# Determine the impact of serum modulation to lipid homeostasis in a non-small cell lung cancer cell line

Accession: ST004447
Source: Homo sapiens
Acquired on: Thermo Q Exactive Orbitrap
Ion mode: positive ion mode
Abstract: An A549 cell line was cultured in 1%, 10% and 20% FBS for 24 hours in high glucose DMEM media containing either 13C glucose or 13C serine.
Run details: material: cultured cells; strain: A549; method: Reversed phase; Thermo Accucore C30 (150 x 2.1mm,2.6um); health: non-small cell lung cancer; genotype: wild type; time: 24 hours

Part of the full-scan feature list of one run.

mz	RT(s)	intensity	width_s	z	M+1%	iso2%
241.101	2070	4.2e5	65	-	-	-
284.073	2070	1.8e5	65	-	-	-
277.061	2070	1.2e5	59	-	-	-
393.297	2071	1.8e5	69	-	-	-
263.083	2073	1.1e5	56	-	-	-
365.105	2073	7.9e5	55	-	-	-
351.057	2078	1.3e5	46	-	-	-
299.065	2078	1.1e5	38	-	-	-
216.922	2079	1.7e5	49	-	-	-
411.093	2081	2.8e5	68	-	-	-
277.082	2082	3.7e5	53	-	-	-
575.256	2083	2.7e5	43	-	-	-
419.044	2085	1.6e5	41	-	-	-
341.099	2088	6.8e5	42	1	12	-
226.951	2088	6.5e5	32	-	-	-
645.272	2088	4.0e5	49	1	31	-
413.120	2088	2.8e5	62	1	22	-
362.926	2088	2.2e5	25	-	-	-
519.241	2088	1.9e5	36	-	-	-
498.901	2088	1.5e5	19	-	-	-
488.872	2088	1.3e5	26	-	-	-
343.208	2088	1.2e5	61	-	-	-
420.884	2089	1.5e5	29	-	-	-
294.938	2089	1.4e5	23	-	-	-
566.890	2089	1.2e5	18	-	-	-
256.104	2089	1.1e5	60	-	-	-
301.140	2089	1.1e5	46	-	-	-
360.150	2090	1.9e5	53	-	-	-
427.067	2090	1.3e5	39	-	-	-
485.112	2090	1.3e5	63	-	-	-
430.913	2091	2.6e5	22	-	-	-
258.110	2091	2.6e5	8	-	-	-
271.115	2091	2.0e5	68	-	-	-
217.104	2091	1.6e5	72	-	-	-
389.250	2091	1.4e5	63	-	-	-
242.925	2091	1.1e5	25	-	-	-
203.176	2112	1.2e5	5	-	-	-
220.191	2114	4.0e5	5	-	-	-
218.175	2114	1.7e5	6	-	-	-
250.201	2114	1.1e5	4	-	-	-
